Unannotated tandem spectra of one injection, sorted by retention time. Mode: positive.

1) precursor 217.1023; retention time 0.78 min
{"mzs": [107.0561,116.0664,138.9185,170.0040,176.1279,182.0835,198.0747,215.0247,215.1386,217.1053], "intensities": [30,26,32,47,32,32,29,25,27,100]}

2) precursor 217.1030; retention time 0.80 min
{"mzs": [109.1025,120.8470,148.0145,176.1123,217.1041], "intensities": [45,36,50,44,100]}

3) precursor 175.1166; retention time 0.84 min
{"mzs": [109.1046,130.0067,130.9320,131.1324,139.9150,140.9575,154.9959,158.0036,159.0774,160.0794], "intensities": [64,44,36,22,41,52,52,68,100,40]}

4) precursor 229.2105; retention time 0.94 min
{"mzs": [97.0816,167.1691,183.1082,184.0574,185.1147,186.9525,209.1525,211.0999,213.0766,229.2074], "intensities": [41,40,100,32,44,57,37,57,63,53]}

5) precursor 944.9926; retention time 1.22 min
{"mzs": [216.8763,543.9641,667.5537,682.4144,704.8908,751.6288,790.5728,809.0458,849.5242,943.1935], "intensities": [52,52,72,100,52,59,62,66,52,56]}

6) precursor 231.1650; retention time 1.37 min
{"mzs": [116.0748,118.0908,129.0643,183.1137,212.9635,213.9231,215.1013,223.0275,229.1293,229.2176], "intensities": [56,47,40,41,46,41,49,45,51,100]}

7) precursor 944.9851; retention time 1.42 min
{"mzs": [326.2369,419.9491,552.9083,577.5500,652.8309,664.0715,667.9958,793.2721,943.4255,944.9933], "intensities": [87,74,57,100,79,79,62,72,64,60]}

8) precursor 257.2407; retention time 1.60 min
{"mzs": [93.0686,109.0983,122.9477,125.1377,141.1253,217.1988,219.2186,223.0596,234.9471,237.2229], "intensities": [80,75,71,95,68,80,77,73,73,100]}

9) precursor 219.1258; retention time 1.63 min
{"mzs": [97.9898,108.0366,134.9593,173.0016,194.9447,201.9961,217.1046], "intensities": [34,37,24,14,28,41,100]}

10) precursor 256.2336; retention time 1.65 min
{"mzs": [101.0574,109.1025,123.1177,127.1025,139.1088,153.1185,191.1835,215.1971,219.2148,237.2254], "intensities": [66,65,66,53,60,78,56,53,100,53]}

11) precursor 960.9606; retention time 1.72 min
{"mzs": [283.7460,394.8360,550.6633,668.7974,678.0113,706.8300,742.8788,787.8650,902.6829,957.9986], "intensities": [100,68,44,69,60,55,24,47,42,77]}

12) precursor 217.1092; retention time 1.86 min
{"mzs": [113.0670,113.9661,133.0309,135.1211,159.9624,174.9335,174.9730,182.0917,215.1328,217.1060], "intensities": [45,44,47,52,63,38,55,52,48,100]}

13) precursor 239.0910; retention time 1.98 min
{"mzs": [99.9440,109.0609,111.1074,132.9896,160.9821,201.1624,201.1850,215.0337,219.2127,239.0881], "intensities": [19,19,19,21,19,19,21,19,19,100]}

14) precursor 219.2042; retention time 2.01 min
{"mzs": [127.0687,154.1026,173.0799,177.9818,196.9168,199.1322,202.0864,217.0990], "intensities": [6,35,31,44,26,27,27,100]}

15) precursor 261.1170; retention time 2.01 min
{"mzs": [130.0497,151.0174,166.0875,193.0178,205.0026,217.9032,243.0419,244.1182,259.1078,261.1139], "intensities": [100,80,80,59,57,92,63,90,84,71]}

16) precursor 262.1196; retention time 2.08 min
{"mzs": [97.9898,132.0995,143.9989,144.9960,187.9036,222.0507,225.0831,227.0732,228.1271,244.1230], "intensities": [76,98,86,90,84,78,76,100,96,76]}

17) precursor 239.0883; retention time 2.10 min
{"mzs": [111.0758,135.1175,139.1156,177.9499,183.8496,207.0623,219.1978,223.1047,237.2099,239.0882], "intensities": [8,9,7,8,9,7,14,7,9,100]}

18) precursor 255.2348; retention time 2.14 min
{"mzs": [115.9655,125.0997,140.1573,172.1436,193.9035,195.0553,208.1030,236.1196,239.1439,253.1322], "intensities": [100,77,80,75,67,84,77,93,89,66]}

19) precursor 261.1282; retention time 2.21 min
{"mzs": [92.9649,121.9434,122.0182,201.9790,224.1197,242.0564,245.0942,246.0673,259.0264,261.1306], "intensities": [8,10,7,9,8,8,7,8,11,100]}

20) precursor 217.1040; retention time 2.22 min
{"mzs": [113.0564,129.0598,130.0612,144.0816,155.0666,172.9936,173.0809,196.9253,198.0385,217.1067], "intensities": [37,44,40,33,33,34,100,28,38,60]}

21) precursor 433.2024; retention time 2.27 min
{"mzs": [98.9476,192.8852,253.1547,260.1404,298.2081,328.1666,359.1701,405.2461,431.2567,433.2021], "intensities": [20,20,21,22,18,18,23,22,50,100]}

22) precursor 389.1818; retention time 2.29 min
{"mzs": [120.0301,149.0260,187.0562,239.1329,241.0790,244.2662,311.1906,350.0073,367.6960,371.2318], "intensities": [67,91,81,83,89,85,67,70,87,100]}

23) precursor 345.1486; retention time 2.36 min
{"mzs": [107.0891,172.1126,232.1246,238.1521,257.1510,264.0749,270.0726,327.2014,328.1667,345.1531], "intensities": [17,18,17,19,16,17,16,23,16,100]}

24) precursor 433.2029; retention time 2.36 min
{"mzs": [109.1108,180.9601,221.1027,244.1261,258.0390,281.1576,374.1624,409.1903,427.2076,433.2053], "intensities": [41,35,56,34,39,39,33,40,44,100]}

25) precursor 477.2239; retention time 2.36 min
{"mzs": [117.8705,133.0287,205.0483,267.1531,311.1765,370.0888,383.1161,459.2775,474.7142,477.2301], "intensities": [37,39,41,38,36,41,40,45,36,100]}

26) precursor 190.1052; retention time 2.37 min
{"mzs": [118.0837,133.1044,144.1015,144.1536,145.1010,148.9919,149.9482,153.0914,169.9833,172.1014], "intensities": [31,28,100,12,37,33,32,27,33,27]}

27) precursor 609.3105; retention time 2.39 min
{"mzs": [205.0883,265.0818,305.1288,354.0176,467.1688,472.7130,500.9556,601.4987,607.0615,609.3135], "intensities": [55,55,55,47,44,45,46,68,71,100]}

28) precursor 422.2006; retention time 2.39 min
{"mzs": [95.0859,171.1400,239.0966,248.1354,323.2173,335.1768,359.8043,388.1659,415.7102,422.1992], "intensities": [42,26,49,38,28,32,28,30,42,100]}

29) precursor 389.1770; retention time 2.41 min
{"mzs": [107.0849,133.0883,149.0234,168.0426,201.1200,302.7206,319.0868,329.0505,345.2016,389.1730], "intensities": [22,24,21,31,19,22,24,24,19,100]}

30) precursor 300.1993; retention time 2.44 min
{"mzs": [223.0571,225.1277,239.0886,239.1439,247.1673,257.2474,265.1624,268.0580,283.1714,284.1856], "intensities": [53,37,46,52,44,69,37,47,100,43]}

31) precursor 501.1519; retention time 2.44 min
{"mzs": [162.0494,170.9784,265.1592,285.1292,303.1742,390.8836,403.9528,498.2368,499.2754,501.1507], "intensities": [29,47,27,28,30,33,30,32,39,100]}

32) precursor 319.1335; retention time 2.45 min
{"mzs": [110.0692,145.0246,184.9902,187.1012,188.0809,196.1383,303.2298,317.1566,317.2069,319.1334], "intensities": [30,36,39,36,31,29,34,31,30,100]}

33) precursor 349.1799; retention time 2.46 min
{"mzs": [123.0447,153.0543,177.0695,185.0791,188.0645,207.0680,229.0990,304.1558,347.1752,347.2606], "intensities": [32,39,32,100,41,35,32,38,34,42]}

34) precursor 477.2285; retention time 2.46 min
{"mzs": [194.0616,213.1319,227.0850,323.1919,349.7015,351.0725,376.9738,377.1052,437.1913,477.2341], "intensities": [20,18,21,20,22,19,17,19,19,100]}

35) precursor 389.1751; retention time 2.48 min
{"mzs": [115.0844,133.0884,205.2052,206.0900,207.1371,217.1432,224.0573,285.1935,329.0761,389.1770], "intensities": [9,7,8,12,8,8,8,8,10,100]}

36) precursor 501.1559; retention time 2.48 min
{"mzs": [157.0894,257.0969,387.1198,415.1789,418.6779,438.9248,498.1755,498.2244,499.2778,501.1568], "intensities": [14,16,17,20,15,14,18,16,18,100]}

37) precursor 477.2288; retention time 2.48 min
{"mzs": [193.0623,209.0809,229.1204,235.0540,281.0991,282.1063,412.1591,459.2842,475.4519,477.2295], "intensities": [23,29,24,25,41,25,24,27,27,100]}

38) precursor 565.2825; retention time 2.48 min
{"mzs": [174.2000,286.0412,305.9848,354.7746,356.1931,363.1989,418.0754,471.1523,548.3740,565.2806], "intensities": [14,13,21,13,19,17,14,18,16,100]}

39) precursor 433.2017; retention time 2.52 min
{"mzs": [169.0141,175.1046,239.1327,287.0448,303.0774,325.1450,334.1608,351.6584,415.2465,433.2048], "intensities": [9,10,8,9,8,8,8,9,28,100]}

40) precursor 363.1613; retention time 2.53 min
{"mzs": [92.1186,178.0615,216.9876,268.0712,283.0629,330.6772,335.0673,336.1173,360.1813,363.1654], "intensities": [17,16,20,17,16,16,16,20,17,100]}

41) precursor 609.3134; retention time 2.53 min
{"mzs": [188.0645,204.0918,279.9107,313.0504,325.1270,462.1960,529.2661,549.1333,567.7768,584.2561], "intensities": [93,75,92,70,82,74,72,72,79,100]}

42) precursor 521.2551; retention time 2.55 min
{"mzs": [130.0452,132.0799,251.1319,288.9565,368.2262,438.1407,489.4928,495.6814,519.6306,521.2561], "intensities": [9,10,9,9,9,10,9,10,12,100]}

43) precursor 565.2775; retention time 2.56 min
{"mzs": [199.0816,344.0339,386.4617,397.0781,433.1433,456.2206,545.5013,547.3224,561.7744,565.2833], "intensities": [12,12,11,12,12,12,12,11,12,100]}

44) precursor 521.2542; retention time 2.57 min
{"mzs": [397.2053,448.1964,483.2314,503.2990,508.0095,513.2445,513.5737,515.2484,519.4830,521.2595], "intensities": [9,8,10,11,10,9,8,8,9,100]}

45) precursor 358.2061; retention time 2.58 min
{"mzs": [137.0203,158.0811,213.1612,228.1271,237.1027,251.1100,297.1472,300.1567,301.1437,315.0362], "intensities": [39,36,100,33,34,31,33,42,38,32]}

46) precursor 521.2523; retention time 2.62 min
{"mzs": [161.1186,298.1190,309.1255,349.6833,432.1543,441.6518,498.4819,503.3162,519.6266,521.2567], "intensities": [7,7,7,7,9,7,9,11,7,100]}

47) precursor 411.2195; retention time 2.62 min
{"mzs": [99.0388,131.1188,170.0976,191.0625,305.1583,393.7304,405.2424,409.1987,409.6777,411.2189], "intensities": [43,39,40,41,76,46,43,59,49,100]}

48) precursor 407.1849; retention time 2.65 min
{"mzs": [100.9914,120.0803,162.0673,300.2603,323.1171,324.1733,359.2458,389.1429,405.1673,407.1907], "intensities": [17,18,21,17,25,24,18,18,18,100]}

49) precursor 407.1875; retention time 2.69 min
{"mzs": [188.1108,201.1424,324.1263,352.3901,366.7610,400.2093,404.7103,405.1697,405.2123,407.1885], "intensities": [9,10,10,10,10,10,16,19,10,100]}

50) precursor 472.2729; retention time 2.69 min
{"mzs": [200.0572,210.0457,220.1004,288.0436,288.9225,365.1466,366.2466,455.2467,456.2442,470.2447], "intensities": [18,21,22,25,21,19,24,100,41,26]}

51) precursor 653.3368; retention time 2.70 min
{"mzs": [363.0237,367.1804,484.8581,538.7401,572.0145,590.8796,614.3202,633.7145,640.6072,653.3332], "intensities": [13,11,11,11,14,11,14,11,13,100]}

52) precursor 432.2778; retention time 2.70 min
{"mzs": [187.0722,187.1076,201.0860,231.1126,239.1480,268.8047,335.1691,394.2118,415.2408,432.2746], "intensities": [61,78,65,70,62,83,67,72,85,100]}

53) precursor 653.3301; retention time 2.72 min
{"mzs": [203.1291,283.1065,561.1334,603.5894,614.1974,646.3381,651.0727,651.3013,651.3450,653.3358], "intensities": [22,19,29,20,20,25,22,22,25,100]}

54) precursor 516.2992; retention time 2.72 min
{"mzs": [221.1678,243.1196,305.1669,428.0060,457.1524,482.9890,499.2748,500.2773,509.2349,516.3001], "intensities": [20,21,31,22,22,27,100,69,23,25]}

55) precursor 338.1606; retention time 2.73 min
{"mzs": [120.0725,172.9491,197.0929,223.0900,249.1207,278.6967,320.2007,327.1939,332.6708,338.1615], "intensities": [98,88,74,88,76,90,74,86,93,100]}

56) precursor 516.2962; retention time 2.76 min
{"mzs": [107.9621,319.0767,360.7033,393.2052,499.2706,500.2861,507.9154,514.1984,514.2461,516.2894], "intensities": [31,29,29,40,100,35,29,39,32,37]}

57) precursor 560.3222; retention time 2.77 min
{"mzs": [110.0651,167.0689,197.1181,374.1778,497.4869,543.3130,553.2502,557.6454,558.2753,560.3289], "intensities": [32,32,31,36,38,70,46,35,34,100]}

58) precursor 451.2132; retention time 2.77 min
{"mzs": [110.0254,221.1442,239.0871,249.0925,318.8524,338.0323,358.9893,449.2389,449.7119,451.2172], "intensities": [19,22,58,18,18,18,18,20,22,100]}

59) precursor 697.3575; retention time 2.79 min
{"mzs": [196.1216,443.1627,460.1573,492.0547,609.2255,631.6674,638.2925,694.4038,694.5349,697.3616], "intensities": [20,14,15,14,16,13,12,15,23,100]}

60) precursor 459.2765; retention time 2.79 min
{"mzs": [94.0639,136.0737,159.0962,239.0870,241.0849,265.1593,326.0608,416.2213,457.2427,459.2816], "intensities": [39,39,46,41,76,42,47,50,100,76]}

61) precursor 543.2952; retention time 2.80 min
{"mzs": [139.8184,201.1087,331.1660,349.1920,403.1214,411.1411,497.2391,507.8793,509.9851,541.2540], "intensities": [73,60,57,64,65,78,58,100,60,74]}

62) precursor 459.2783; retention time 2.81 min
{"mzs": [177.1136,202.0045,239.0846,240.0916,242.0935,251.1226,292.1422,380.2038,439.2456,457.7388], "intensities": [52,39,58,100,41,44,37,40,40,39]}

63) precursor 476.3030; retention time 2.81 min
{"mzs": [123.0779,229.1413,239.8659,263.0796,265.1613,314.1149,340.0551,388.6678,459.2784,476.3077], "intensities": [20,20,20,38,20,20,18,20,55,100]}

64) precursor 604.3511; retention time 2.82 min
{"mzs": [123.0470,199.0985,217.1108,225.9678,365.3866,488.1729,556.3065,587.3350,588.3304,604.3511], "intensities": [35,40,38,47,38,44,36,52,38,100]}

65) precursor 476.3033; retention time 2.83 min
{"mzs": [151.8134,159.0886,177.1119,191.0871,213.1174,306.1481,439.7253,459.2769,460.2805,476.3071], "intensities": [32,29,29,36,28,29,37,100,50,89]}

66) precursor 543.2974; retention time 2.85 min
{"mzs": [93.0358,195.1240,301.2090,373.0731,489.5674,500.9548,507.4031,541.2637,541.7607,543.3013], "intensities": [14,16,16,13,16,15,17,21,17,100]}

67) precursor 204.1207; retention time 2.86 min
{"mzs": [119.0029,132.1043,152.1642,156.9669,157.9283,158.1188,159.1225,160.1194,177.0986], "intensities": [8,13,17,18,6,100,19,17,21]}

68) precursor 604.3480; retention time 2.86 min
{"mzs": [81.8667,133.0882,141.0684,213.0040,353.1937,418.6852,544.7854,580.8306,587.3263,588.3345], "intensities": [35,45,35,35,41,36,38,44,100,98]}

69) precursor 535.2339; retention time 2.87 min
{"mzs": [153.8555,195.0276,219.0975,314.0016,322.1321,353.2423,359.2452,405.2538,533.0131,535.2341], "intensities": [22,22,27,25,22,24,23,22,22,100]}

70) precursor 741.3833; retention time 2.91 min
{"mzs": [171.0775,267.1400,276.9948,444.0808,455.2012,527.2123,552.3469,573.7157,737.5033,741.3851], "intensities": [18,17,18,18,18,22,18,21,21,100]}

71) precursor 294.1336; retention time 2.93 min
{"mzs": [159.9483,171.1009,192.1892,219.0741,223.8218,236.0649,239.0896,277.1703,292.1335,294.1373], "intensities": [22,25,20,20,21,23,20,22,44,100]}

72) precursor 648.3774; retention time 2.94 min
{"mzs": [221.1411,316.2029,431.1202,559.9174,581.8531,631.3448,632.3328,632.3678,645.6853,648.3797], "intensities": [28,30,30,29,29,90,33,29,33,100]}

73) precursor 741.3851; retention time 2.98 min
{"mzs": [184.0681,239.0833,355.0814,419.2352,468.6619,478.7462,597.3703,628.2998,722.3979,741.3854], "intensities": [10,8,8,9,10,8,9,8,8,100]}

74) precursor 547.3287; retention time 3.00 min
{"mzs": [177.1225,199.0563,215.1415,371.2303,441.2874,494.4724,544.8182,545.2772,545.7827,547.3324], "intensities": [29,31,30,30,34,40,34,80,31,100]}

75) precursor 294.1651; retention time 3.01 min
{"mzs": [101.0613,107.0499,121.0264,144.0770,157.0817,188.1054,203.0694,211.0826,217.0960,253.0849], "intensities": [69,75,72,70,69,79,69,70,70,100]}

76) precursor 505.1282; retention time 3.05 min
{"mzs": [164.9276,199.0591,270.0462,312.1812,429.2791,466.7555,472.2151,496.2843,502.2659,505.1301], "intensities": [15,12,14,13,12,14,15,15,26,100]}

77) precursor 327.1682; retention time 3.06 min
{"mzs": [123.0823,179.0108,208.0975,250.1552,265.1366,285.2671,300.0083,305.1551,317.1982,325.1540], "intensities": [77,88,98,100,82,78,82,80,86,75]}

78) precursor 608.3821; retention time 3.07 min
{"mzs": [214.1064,321.1450,591.3548,592.3632,601.8350,605.2228,605.3542,606.2759,606.3459,608.3802], "intensities": [16,16,80,29,17,17,20,17,27,100]}

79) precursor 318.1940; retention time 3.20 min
{"mzs": [124.0781,133.0884,134.0914,144.0725,155.0983,164.0982,177.1126,199.1268,239.1577,279.2388], "intensities": [58,100,50,58,50,54,95,96,57,52]}

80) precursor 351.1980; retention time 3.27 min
{"mzs": [112.1040,131.0640,133.0814,166.0895,188.1082,193.1506,210.1064,233.1202,310.0609,334.1790], "intensities": [65,71,74,85,100,65,89,70,67,74]}

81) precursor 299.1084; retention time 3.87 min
{"mzs": [123.0093,135.1164,155.0502,161.0956,196.0351,238.1149,239.0868,241.1620,275.1261,299.1104], "intensities": [9,11,9,15,10,9,9,9,10,100]}

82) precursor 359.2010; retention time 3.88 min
{"mzs": [123.0800,200.9985,239.0587,256.2100,301.1503,324.0618,343.1742,357.0962,357.2299,359.2018], "intensities": [16,18,18,18,17,18,17,19,19,100]}

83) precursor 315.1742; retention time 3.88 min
{"mzs": [127.0754,141.0849,170.9263,171.9714,207.9481,211.0680,229.1019,281.1339,292.0977,315.1756], "intensities": [15,13,14,15,14,15,16,15,16,100]}

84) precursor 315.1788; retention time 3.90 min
{"mzs": [140.0700,201.1280,203.0746,211.0619,221.1435,230.8823,239.9824,243.0538,265.2430,315.1762], "intensities": [13,19,13,11,10,12,14,12,11,100]}

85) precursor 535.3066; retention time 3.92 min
{"mzs": [105.0720,292.8997,393.2010,443.1291,493.2691,514.2683,532.7883,532.9537,533.2589,535.3063], "intensities": [13,11,12,14,12,14,12,13,17,100]}

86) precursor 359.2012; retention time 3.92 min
{"mzs": [111.0423,183.1433,223.1701,247.8656,287.1763,296.7800,315.2162,321.1200,341.1569,359.2020], "intensities": [19,20,20,15,15,14,14,14,14,100]}

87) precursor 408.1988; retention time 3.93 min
{"mzs": [191.1174,203.0666,209.1468,217.1107,223.1285,237.0597,259.1783,279.1154,331.1695,406.2529], "intensities": [94,77,85,100,81,81,77,81,83,81]}

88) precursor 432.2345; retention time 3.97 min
{"mzs": [97.0148,187.0966,203.1486,238.1301,299.1055,304.1245,351.2102,399.2501,413.3145,432.2405], "intensities": [33,39,36,38,34,37,44,33,37,100]}

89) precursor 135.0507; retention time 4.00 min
{"mzs": [96.8414,121.0831,132.4940], "intensities": [33,100,33]}

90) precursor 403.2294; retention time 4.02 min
{"mzs": [95.0605,121.0985,189.0755,207.1108,231.1162,245.1481,302.0211,388.1976,395.1446,403.2299], "intensities": [26,24,27,27,36,42,29,38,24,100]}

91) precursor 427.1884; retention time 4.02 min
{"mzs": [105.0698,235.1297,261.1393,274.1430,360.1472,381.4615,412.1338,425.2167,425.3002,427.1924], "intensities": [40,42,50,47,48,40,40,100,47,63]}

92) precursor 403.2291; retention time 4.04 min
{"mzs": [125.0574,135.0469,163.0821,235.1390,247.0576,341.1088,387.1972,397.7404,401.2371,403.2278], "intensities": [9,10,8,8,11,9,14,9,8,100]}

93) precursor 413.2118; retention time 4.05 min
{"mzs": [125.0930,183.1081,217.1574,220.1918,227.0968,227.1268,306.9597,345.1975,411.2121,413.2162], "intensities": [23,26,24,21,26,23,26,31,23,100]}

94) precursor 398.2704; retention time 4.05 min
{"mzs": [100.8672,147.1040,225.1067,228.1659,252.0188,337.2015,361.2737,378.1801,379.2724,382.2589], "intensities": [59,81,83,64,58,55,55,100,59,64]}

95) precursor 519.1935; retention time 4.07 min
{"mzs": [98.0645,103.0760,181.0509,217.0636,287.1626,303.7115,376.8693,451.1544,498.5832,519.1950], "intensities": [11,13,12,10,12,12,11,13,12,100]}

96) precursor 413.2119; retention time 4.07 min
{"mzs": [153.0887,180.1202,189.0619,211.0911,271.1493,304.1105,323.1452,394.1840,411.2435,413.2130], "intensities": [32,25,29,25,27,35,27,33,37,100]}

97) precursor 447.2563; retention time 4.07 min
{"mzs": [113.9744,159.0835,184.1005,231.0581,264.1359,266.8535,275.1525,309.2095,335.1872,447.2523], "intensities": [12,13,12,13,12,14,14,15,12,100]}

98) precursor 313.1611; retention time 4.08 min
{"mzs": [137.0550,149.1350,161.1334,206.0924,225.1426,241.0198,248.0880,285.2803,293.1701,313.1604], "intensities": [29,23,30,22,27,23,32,27,26,100]}

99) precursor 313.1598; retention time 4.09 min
{"mzs": [207.9583,230.9856,238.1027,242.1490,243.0635,259.1237,269.8401,274.8787,311.1503,313.1637], "intensities": [35,33,36,34,33,35,35,43,44,100]}

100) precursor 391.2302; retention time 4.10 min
{"mzs": [131.0412,139.1038,197.0759,231.1248,245.1452,332.1807,359.1435,359.2491,373.2230,374.2251], "intensities": [47,53,66,52,100,51,48,51,70,54]}

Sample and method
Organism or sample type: Homo sapiens
MS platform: maXis
Preparation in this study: Skin swabs extracted in 50% ethanol, analysed by LC-MS/MS on a Bruker maXis qTOF.
Material: facial skin swab
Time: day 2
Project: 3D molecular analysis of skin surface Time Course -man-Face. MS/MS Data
